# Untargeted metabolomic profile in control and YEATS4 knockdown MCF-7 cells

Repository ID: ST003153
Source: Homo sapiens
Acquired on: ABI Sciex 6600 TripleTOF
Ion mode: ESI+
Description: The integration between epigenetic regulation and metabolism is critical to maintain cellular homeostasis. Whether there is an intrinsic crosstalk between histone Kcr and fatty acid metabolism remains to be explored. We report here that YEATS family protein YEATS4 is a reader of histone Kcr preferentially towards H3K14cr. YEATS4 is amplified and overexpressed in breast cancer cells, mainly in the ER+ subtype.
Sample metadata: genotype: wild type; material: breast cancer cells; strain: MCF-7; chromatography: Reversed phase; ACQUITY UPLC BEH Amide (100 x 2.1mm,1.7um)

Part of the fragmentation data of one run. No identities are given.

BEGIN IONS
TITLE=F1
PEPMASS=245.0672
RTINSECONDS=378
43.0139 6
44.0506 6
54.9865 6
58.9962 6
68.0499 6
70.0667 17
71.0607 6
71.9544 6
72.0749 6
79.0211 6
80.0514 29
84.0457 23
86.0572 6
96.0481 6
97.1102 6
98.9791 23
100.0108 6
102.0264 6
114.0407 23
116.0742 12
125.0725 12
142.0361 100
END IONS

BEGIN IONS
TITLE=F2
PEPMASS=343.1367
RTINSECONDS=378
61.0277 33
70.0656 100
73.0313 67
80.9327 33
85.0290 100
87.9725 33
91.0451 67
97.0368 33
101.0225 33
124.0812 33
127.0401 67
128.0448 33
129.1045 33
133.1680 33
138.0596 33
142.0428 67
145.0551 33
150.1068 67
198.7708 33
211.1205 33
215.1831 33
240.2362 67
END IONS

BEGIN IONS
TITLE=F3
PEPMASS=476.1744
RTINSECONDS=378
52.0484 4
59.9086 4
61.0277 8
74.0292 4
85.0290 12
88.0424 16
89.9342 4
91.0397 8
97.0299 4
116.0425 8
123.1312 4
127.0401 8
133.0902 12
134.0469 100
140.0965 4
145.0517 20
147.0865 4
163.0631 64
182.2175 4
214.0343 4
304.1667 8
330.0688 8
END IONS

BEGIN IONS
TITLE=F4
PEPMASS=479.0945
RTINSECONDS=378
134.0485 4
144.1054 4
216.9990 4
249.0527 4
271.0168 4
279.1443 4
301.0399 4
302.0551 6
307.1397 4
312.0531 4
328.0396 12
329.0330 4
331.0833 4
332.0659 6
346.0522 100
364.0661 4
404.1813 4
END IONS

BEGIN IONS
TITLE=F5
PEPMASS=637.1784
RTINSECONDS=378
179.0556 10
233.0674 4
308.1059 52
330.0867 100
END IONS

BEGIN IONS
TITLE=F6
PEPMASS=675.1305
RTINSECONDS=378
232.0965 5
241.0930 7
302.0551 7
308.1035 5
330.0790 7
368.0321 87
400.0330 5
437.1178 5
471.2892 5
514.0810 21
546.0845 10
623.1332 5
631.1328 7
649.1243 39
651.0485 5
657.1407 10
673.0515 5
675.1313 100
END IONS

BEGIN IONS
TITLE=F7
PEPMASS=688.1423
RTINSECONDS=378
200.9423 12
232.0922 12
250.1028 54
268.7426 12
314.9745 18
341.0561 30
342.0638 12
346.0574 18
366.0558 12
368.0321 37
370.0732 12
422.0185 12
439.0444 12
518.0590 12
536.0585 18
553.1021 12
557.0721 12
568.1357 18
626.0977 12
671.1241 50
675.1459 30
688.1494 100
END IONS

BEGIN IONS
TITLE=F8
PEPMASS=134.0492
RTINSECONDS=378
43.0203 46
46.0301 19
70.0314 32
74.0267 100
88.0423 10
END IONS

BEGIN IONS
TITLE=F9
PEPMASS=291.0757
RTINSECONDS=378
55.9788 8
58.0661 23
59.0696 31
60.0435 8
84.0456 23
108.0696 8
110.9788 15
114.0196 8
116.0196 100
122.0620 8
125.9935 8
129.0692 15
130.0562 31
142.0343 38
144.0142 31
162.0237 15
170.0692 15
171.0328 15
187.0600 15
188.0416 31
216.0620 15
245.0630 31
END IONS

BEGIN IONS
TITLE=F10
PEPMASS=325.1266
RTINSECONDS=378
58.0672 25
59.0458 25
61.0342 25
72.0462 25
76.0218 25
78.0173 25
84.0469 25
85.0290 50
91.0463 25
97.0312 25
101.9667 25
113.0343 25
130.0482 75
131.0518 50
151.0517 50
170.0784 50
177.0358 50
179.0347 100
181.0657 50
187.0331 75
220.0006 50
298.8077 50
END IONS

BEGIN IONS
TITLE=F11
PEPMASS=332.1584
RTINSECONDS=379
60.0827 5
70.0678 5
75.0495 5
86.0975 18
97.0298 5
98.0249 7
100.0247 5
104.1108 100
116.0741 5
125.0048 9
136.0637 5
152.0361 7
184.0773 24
201.0377 7
202.0433 7
203.0353 7
239.0307 7
258.0390 9
278.0838 7
287.0607 37
314.0694 9
315.0490 15
END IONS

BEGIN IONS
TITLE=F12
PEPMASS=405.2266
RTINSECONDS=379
60.0457 4
70.0655 26
74.0629 13
112.0875 7
113.0746 5
115.0875 5
116.0726 7
144.0833 5
158.0944 19
175.1262 29
179.0535 6
213.0955 10
227.1111 6
233.0693 13
241.1386 4
245.1334 8
259.1441 14
276.1747 4
308.1056 10
352.1806 6
387.2154 12
405.2213 100
END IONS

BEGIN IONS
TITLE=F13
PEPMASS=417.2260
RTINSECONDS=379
46.0654 12
70.0667 10
71.0619 3
72.0438 2
88.0409 4
100.0416 5
115.0920 6
116.0741 8
133.1030 4
140.1213 3
158.0980 7
203.1555 42
213.1016 3
215.0715 4
231.1038 4
255.1216 5
273.1283 11
330.1451 4
347.1717 3
399.2094 5
405.2185 19
417.2248 100
END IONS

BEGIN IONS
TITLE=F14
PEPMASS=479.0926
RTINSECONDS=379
203.1555 4
217.0008 5
235.1120 4
267.0678 5
302.0597 5
307.1443 4
312.0577 4
328.0341 5
332.0681 4
346.0493 100
417.2248 9
END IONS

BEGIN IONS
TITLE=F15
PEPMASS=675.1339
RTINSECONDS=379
278.0510 6
330.0889 6
346.0623 14
368.0398 100
546.0807 16
657.1184 11
END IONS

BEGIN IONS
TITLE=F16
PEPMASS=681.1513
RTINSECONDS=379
330.0864 4
368.0398 6
374.0522 100
552.0775 4
663.1196 4
674.8787 4
675.1196 10
END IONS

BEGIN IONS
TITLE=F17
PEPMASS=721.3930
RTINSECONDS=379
214.7831 3
218.9013 3
223.2812 3
234.0057 3
235.9704 3
244.7573 3
253.0405 3
254.7603 3
268.0677 3
274.2489 3
284.3029 3
296.9352 3
305.0445 3
308.1056 7
320.9937 3
330.0787 7
346.3918 3
353.0436 3
374.0604 10
498.8521 7
691.3376 7
721.3888 100
END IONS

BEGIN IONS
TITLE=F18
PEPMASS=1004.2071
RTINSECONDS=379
170.1828 4
184.0735 4
196.7980 4
253.8549 4
261.0094 4
286.1066 4
308.0883 4
315.0964 4
322.7460 4
328.3244 4
330.0940 9
354.1641 4
438.3699 4
473.2281 4
489.0354 4
497.3560 4
512.7844 4
521.4578 4
544.9843 4
697.1142 100
721.3850 22
1004.2028 22
END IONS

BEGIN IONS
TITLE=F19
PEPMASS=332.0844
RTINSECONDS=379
60.0816 6
70.0702 6
75.0446 6
86.1014 14
98.0221 6
98.9887 6
104.1094 100
123.0562 6
125.0048 11
136.0654 6
146.0078 11
152.0343 6
166.0719 6
167.0459 6
168.0683 6
184.0869 14
191.0561 6
203.0353 14
239.0481 9
287.0607 23
314.0644 11
332.0810 17
END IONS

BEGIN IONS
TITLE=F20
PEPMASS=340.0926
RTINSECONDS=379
42.9024 26
44.0486 26
84.0443 39
104.1094 39
110.0701 13
113.0373 13
115.0634 13
125.0064 13
130.0546 52
131.0470 100
136.0703 26
139.0603 26
153.0671 26
155.0872 52
156.1005 26
181.0695 39
182.0655 26
193.0387 26
199.0778 26
201.0477 26
256.0922 39
315.0540 26
END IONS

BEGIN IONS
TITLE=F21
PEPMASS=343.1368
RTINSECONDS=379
47.9306 13
61.0298 50
70.0678 25
73.0313 25
84.0843 25
85.0354 38
91.0410 100
92.9551 13
97.0381 13
97.8524 13
112.9894 13
116.0741 13
116.9950 13
123.0827 13
127.0939 13
128.8522 13
129.1076 13
138.0562 25
143.0309 13
145.0549 38
147.1239 13
163.0647 13
END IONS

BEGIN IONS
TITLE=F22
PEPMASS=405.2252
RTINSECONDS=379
70.0667 27
74.0593 10
112.0919 9
115.0890 7
116.0741 8
144.0800 4
158.0980 17
175.1224 30
179.0516 5
213.0955 11
215.1189 3
227.1069 3
233.0736 4
241.1451 3
259.1509 16
276.1724 3
308.1056 5
352.1754 6
361.1888 5
370.1809 4
387.2016 8
405.2241 100
END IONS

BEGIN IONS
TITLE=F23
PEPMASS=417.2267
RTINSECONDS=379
46.0673 22
70.0690 13
88.0436 6
100.0444 4
113.0761 4
115.0890 4
116.0711 8
140.1213 5
141.1046 4
158.0980 18
203.1575 50
213.0934 5
215.0736 5
231.1081 4
255.1103 4
273.1306 12
330.1400 5
347.1743 5
387.2182 4
399.2066 5
405.2213 16
417.2248 100
END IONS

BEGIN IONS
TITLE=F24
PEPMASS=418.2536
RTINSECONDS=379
46.0654 22
70.0631 22
116.0772 22
129.1044 22
131.9640 11
133.1014 11
133.8385 11
158.1033 22
203.1535 100
204.1623 54
213.1119 22
216.0785 32
227.1217 22
230.1328 22
232.1091 22
244.1531 32
245.1510 22
255.1216 22
256.1282 22
273.1353 22
298.1959 22
314.1964 22
END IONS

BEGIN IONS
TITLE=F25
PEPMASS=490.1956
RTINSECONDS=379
84.0469 7
102.0575 8
130.0514 20
147.0779 7
148.0646 100
418.2531 4
END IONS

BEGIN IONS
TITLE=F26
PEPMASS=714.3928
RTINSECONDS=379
169.1723 3
183.1594 3
203.9595 6
211.1244 3
219.8193 3
221.0065 3
275.1201 3
277.9854 3
279.3366 3
283.9996 3
284.8719 3
301.9400 6
313.7332 3
340.1998 6
355.0957 6
538.1620 6
539.3494 6
553.2834 6
567.3415 12
613.1813 6
697.5224 6
714.3926 100
END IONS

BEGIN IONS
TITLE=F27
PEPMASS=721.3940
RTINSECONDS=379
156.8230 4
180.8766 8
199.7803 4
206.8094 4
237.1225 4
246.9190 4
267.9734 4
272.7986 4
275.3439 4
288.2572 4
306.8611 4
309.9956 4
315.2311 4
329.2265 4
332.4012 4
340.2076 4
341.3698 4
372.9359 4
384.0086 4
704.3500 8
714.4076 19
721.3964 100
END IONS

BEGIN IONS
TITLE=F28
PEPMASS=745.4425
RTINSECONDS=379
146.0859 1
147.0489 1
152.1470 1
164.1055 1
174.0881 1
204.0358 1
226.1675 1
237.1636 1
244.1772 4
248.8551 1
272.1096 1
285.1850 1
290.1118 1
305.2826 2
353.4107 1
357.2626 2
447.7858 2
474.2742 3
502.2794 2
721.3888 6
743.1260 2
745.4418 100
END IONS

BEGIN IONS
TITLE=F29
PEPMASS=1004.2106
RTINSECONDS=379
181.9632 4
189.8149 4
206.0926 4
207.8232 4
250.9835 7
255.2518 4
260.0771 4
265.2542 4
312.8427 4
322.0571 4
330.0889 7
331.0983 4
433.9351 4
458.9171 4
508.9503 4
509.2136 4
522.8805 4
625.2603 7
695.1045 7
697.1142 100
745.4303 48
1004.1983 18
END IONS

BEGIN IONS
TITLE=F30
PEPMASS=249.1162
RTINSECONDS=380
56.0555 13
65.9379 13
70.0561 13
74.0641 100
84.0469 66
102.0575 27
113.0342 13
116.0181 13
125.0771 13
127.8761 13
130.0594 27
131.8623 13
140.0714 13
148.0612 27
159.0784 13
172.2166 13
176.8974 13
186.1999 13
194.1494 13
203.0773 13
205.9352 13
207.0499 13
END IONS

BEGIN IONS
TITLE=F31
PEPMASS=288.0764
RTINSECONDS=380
50.0274 7
55.0197 7
68.0788 7
70.0655 22
74.0629 7
83.0654 7
84.0430 15
85.0393 7
94.0081 15
95.0589 7
97.0021 7
102.0305 7
104.0577 7
110.0730 100
110.9713 7
111.8986 7
139.0371 29
156.0776 94
169.0663 15
173.0956 15
185.0415 55
242.0647 15
END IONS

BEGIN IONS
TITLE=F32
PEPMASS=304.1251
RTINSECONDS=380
60.0446 6
83.0629 10
84.0469 100
101.0746 3
126.0598 3
129.0708 3
134.0532 3
143.0847 9
227.0729 3
END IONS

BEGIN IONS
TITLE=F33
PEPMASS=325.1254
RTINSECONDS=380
61.0364 20
72.0426 20
76.0438 40
83.0552 20
84.0456 100
85.0328 40
91.0396 40
94.0163 20
97.0367 20
99.0586 20
101.0661 20
107.0435 20
112.0904 20
113.0417 20
118.0309 20
125.0629 20
126.0613 40
130.0530 100
131.0566 20
178.0432 40
179.0403 40
186.0580 40
END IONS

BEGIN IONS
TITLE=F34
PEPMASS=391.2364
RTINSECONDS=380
57.0723 17
74.0629 100
84.0804 42
101.1071 11
116.0726 11
129.1028 36
130.0899 33
147.1187 42
149.0289 58
185.1371 11
186.1328 11
199.1174 17
209.0954 11
212.1487 17
213.1282 11
227.1089 29
230.1604 23
248.1638 36
296.1728 11
329.1958 11
355.2174 23
373.2155 17
END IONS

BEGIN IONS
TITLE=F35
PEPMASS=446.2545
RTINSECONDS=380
70.0678 32
129.1043 16
130.0498 16
147.1341 16
149.0341 16
153.1488 16
155.8477 16
169.1083 16
171.8037 16
173.0068 16
176.1057 16
184.0296 16
191.9234 16
196.0456 16
197.1116 16
200.0009 16
201.1234 16
242.1085 32
243.1198 32
259.1396 32
359.1670 32
446.2525 100
END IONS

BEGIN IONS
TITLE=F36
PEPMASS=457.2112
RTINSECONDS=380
44.0169 12
70.0690 35
85.0626 12
88.0396 46
110.0760 23
116.0741 23
116.8764 12
132.0964 12
156.0846 23
170.0233 12
179.0516 12
185.0931 23
186.0599 12
188.0165 12
195.0316 12
200.2494 12
207.8698 12
213.1323 100
216.8869 12
227.0729 12
264.0584 23
324.1436 23
END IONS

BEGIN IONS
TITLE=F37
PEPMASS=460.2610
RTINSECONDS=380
62.9295 20
70.0490 20
72.0820 100
98.8755 20
104.0534 20
129.1075 60
130.0915 40
139.1117 20
147.1238 60
156.0741 20
159.1865 20
170.9757 20
183.1404 20
184.0773 20
192.0987 20
204.1883 20
209.1706 20
213.1221 20
215.0735 20
246.1929 40
274.1069 20
460.2576 80
END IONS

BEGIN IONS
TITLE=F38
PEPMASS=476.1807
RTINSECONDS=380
61.0309 5
70.0655 5
74.0266 8
85.0289 8
88.0436 13
91.0410 8
97.0353 5
103.0395 5
116.0362 13
127.0431 8
134.0483 100
145.0549 21
163.0647 42
330.0812 5
342.9867 5
460.2787 5
END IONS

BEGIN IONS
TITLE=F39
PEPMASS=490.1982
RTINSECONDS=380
84.0482 11
102.0575 7
130.0498 21
131.0534 4
134.0467 5
145.0515 4
147.0846 5
148.0646 100
160.0548 4
163.0683 4
377.1626 4
433.3848 4
466.0070 4
END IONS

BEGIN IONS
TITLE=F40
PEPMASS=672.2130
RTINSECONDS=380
53.9833 5
60.0011 5
71.0097 5
84.0469 5
130.0498 9
133.0284 5
148.0663 23
200.9839 5
218.8160 5
224.9770 5
232.8375 5
258.1067 5
262.9656 5
265.1145 5
314.1864 9
315.0713 5
327.1362 5
330.0888 100
332.1167 5
333.2189 5
365.1202 18
539.0327 9
END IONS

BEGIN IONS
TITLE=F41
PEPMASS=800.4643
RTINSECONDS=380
44.9863 8
181.9915 8
234.7845 8
242.8372 8
321.6813 8
330.0914 23
365.1256 16
405.3372 8
408.0438 8
418.7130 8
458.7333 8
464.7307 8
508.6111 8
509.2800 8
520.8193 8
524.0604 8
539.6822 8
558.1666 8
560.1505 8
616.4009 16
640.3379 16
800.4741 100
END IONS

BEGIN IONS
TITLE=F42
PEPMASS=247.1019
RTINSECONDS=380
55.0187 7
73.0300 11
83.0616 5
84.0482 100
100.0458 11
101.0251 24
102.0589 5
118.0569 9
129.0708 5
130.0530 79
136.0670 37
138.0611 41
140.0714 5
166.0574 5
END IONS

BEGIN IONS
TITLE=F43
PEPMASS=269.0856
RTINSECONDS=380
56.0440 33
67.9119 33
71.0133 33
81.0717 67
84.0469 67
94.0831 33
97.0644 33
98.9747 33
100.0430 33
101.0237 33
101.8659 33
109.0932 33
110.0775 67
112.0339 33
122.0232 33
123.0624 67
124.0403 33
125.0739 33
127.0685 33
130.0530 100
138.0595 67
153.0706 67
END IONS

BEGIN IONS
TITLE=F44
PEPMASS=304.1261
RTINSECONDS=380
60.0446 9
83.0629 5
84.0482 100
101.0746 4
126.0582 7
129.0724 8
130.0498 4
134.0499 4
143.0830 12
171.0823 7
END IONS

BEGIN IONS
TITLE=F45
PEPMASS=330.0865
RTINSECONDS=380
98.0207 8
144.0158 5
151.0499 8
152.0360 39
167.0477 6
184.0106 14
191.0463 11
201.0377 81
205.0649 13
237.0402 20
239.0741 7
251.0769 9
255.0542 19
256.0337 16
267.0516 6
273.0609 17
278.0837 20
279.0689 8
285.0616 100
312.0775 39
313.0589 39
330.0888 85
END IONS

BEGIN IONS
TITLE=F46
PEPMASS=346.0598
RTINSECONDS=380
70.0666 100
98.9859 99
112.0904 17
124.0090 25
171.1191 25
173.0105 34
181.0354 25
183.0168 25
199.9750 42
201.0377 51
217.0091 25
227.0242 42
238.0561 25
245.1202 34
249.1211 25
256.0674 34
273.0585 34
285.0687 66
312.0676 25
313.0614 34
330.0888 76
346.0596 34
END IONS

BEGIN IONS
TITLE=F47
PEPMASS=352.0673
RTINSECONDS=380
116.0196 26
120.0118 26
150.8738 13
156.0355 13
159.0837 13
174.0139 26
179.0591 39
181.0354 26
189.0392 26
205.9997 39
223.0166 100
227.0496 39
239.0437 26
243.0519 26
245.0674 26
259.0174 26
261.0616 26
288.0806 26
301.0542 39
307.0432 39
334.0558 26
335.0377 52
END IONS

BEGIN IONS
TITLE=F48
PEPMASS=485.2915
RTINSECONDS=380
125.1148 12
128.1528 12
129.1028 25
147.0829 25
164.0208 25
174.0528 12
183.1575 25
183.9458 12
199.0559 12
200.1181 12
211.8744 12
212.1487 12
213.0934 12
219.9380 12
221.9329 12
240.1401 37
246.1620 37
311.2141 25
321.2076 49
339.2128 49
352.0592 49
485.2974 100
END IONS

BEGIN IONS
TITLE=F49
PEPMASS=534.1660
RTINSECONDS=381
48.0493 5
62.9841 5
99.0600 10
130.0530 5
137.1429 5
151.0603 10
209.0568 10
211.0345 15
240.1401 10
258.0706 25
260.0793 20
286.0329 15
290.0375 10
333.0804 10
361.0819 25
365.1122 10
367.0751 15
436.1100 59
477.1309 10
485.2851 10
517.1375 15
534.1657 100
END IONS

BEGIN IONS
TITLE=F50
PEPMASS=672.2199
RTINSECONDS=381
330.0837 100
355.0797 11
365.1310 8
418.7216 5
462.8270 5
END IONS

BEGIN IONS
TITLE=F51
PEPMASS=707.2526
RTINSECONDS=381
224.1177 5
330.0939 10
350.2079 5
358.9220 5
365.1202 100
400.0634 5
END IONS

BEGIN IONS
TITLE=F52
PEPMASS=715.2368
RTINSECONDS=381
157.0430 2
158.8109 2
160.8095 2
169.0115 2
261.1047 2
264.3279 2
265.8221 2
365.1229 11
374.0576 4
408.0722 4
455.2753 25
512.2816 4
522.2957 4
535.1764 4
550.2692 4
567.3380 4
568.3359 6
629.2974 4
697.0769 4
697.3515 4
713.0220 4
715.2453 100
END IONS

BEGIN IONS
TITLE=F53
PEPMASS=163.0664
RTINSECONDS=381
42.0332 50
45.0344 100
51.9571 43
55.0572 50
58.0672 50
61.0869 50
62.9350 50
64.9623 43
65.9139 43
66.0417 43
68.0173 43
81.0426 50
82.0426 50
85.0302 50
86.0336 100
86.9681 50
93.0553 50
103.0423 100
104.0448 50
117.0603 50
120.0811 50
133.0056 50
END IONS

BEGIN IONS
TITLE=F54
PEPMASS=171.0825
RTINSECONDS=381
41.0388 8
56.0502 15
57.0564 15
67.0460 8
68.0509 8
69.0586 8
72.0449 15
81.0501 15
82.0604 8
83.0628 63
84.0649 43
93.0458 8
95.0629 8
96.0714 23
97.0768 31
98.0847 23
107.0900 8
108.0608 8
109.0785 15
110.0833 39
124.0903 39
125.0990 100
END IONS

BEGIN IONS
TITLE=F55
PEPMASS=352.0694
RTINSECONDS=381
58.9961 9
76.0241 100
84.0468 71
116.0210 36
130.0529 34
142.0341 22
144.0174 17
162.0272 75
170.0360 4
179.0571 20
187.0618 8
215.0569 4
223.0207 4
233.0669 15
245.0716 6
291.0746 4
335.0478 3
END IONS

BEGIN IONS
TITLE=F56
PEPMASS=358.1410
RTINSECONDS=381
60.0794 13
86.1001 18
101.0265 7
104.1093 100
115.0422 7
123.0546 3
125.0031 7
130.0497 3
143.0846 3
148.0679 3
157.0570 7
160.0582 3
164.1053 3
166.0717 3
175.0628 7
184.0810 81
201.0814 3
212.9537 3
213.1137 3
223.0144 3
340.1269 7
341.1956 7
END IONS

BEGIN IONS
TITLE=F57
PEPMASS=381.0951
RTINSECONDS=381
44.9034 5
79.0534 10
92.0777 5
104.9801 5
130.0545 10
134.0059 5
135.0851 5
136.0915 5
162.0200 5
163.0861 5
172.8016 5
178.1743 5
180.1061 5
182.0275 10
185.0528 10
189.1608 5
191.8084 5
226.1144 10
266.1152 10
300.8370 10
305.0982 10
365.1173 100
END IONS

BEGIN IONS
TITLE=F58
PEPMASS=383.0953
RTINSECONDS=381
40.9623 100
44.0719 33
68.0497 33
80.0751 33
86.0101 33
116.0589 33
123.8478 33
136.8878 33
164.8678 33
168.0736 33
183.0832 33
184.9763 33
208.1068 33
217.0979 33
229.0827 33
235.0708 33
243.1043 67
269.0878 33
271.8544 33
274.8681 33
280.1097 33
323.9916 67
END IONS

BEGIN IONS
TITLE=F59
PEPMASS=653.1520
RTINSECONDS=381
48.9064 3
49.9021 3
63.9750 3
66.0303 3
83.9245 3
136.0964 3
141.1128 3
238.0581 3
260.9456 3
271.7154 3
280.1191 3
283.2538 3
290.0828 3
291.0170 3
292.2170 3
310.0621 3
346.0489 100
352.0616 9
524.1019 15
617.1230 6
635.1381 19
653.1537 76
END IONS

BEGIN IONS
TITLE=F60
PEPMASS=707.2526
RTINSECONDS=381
346.0620 7
365.1227 100
400.0631 5
596.9919 5
635.1310 5
653.1537 12
END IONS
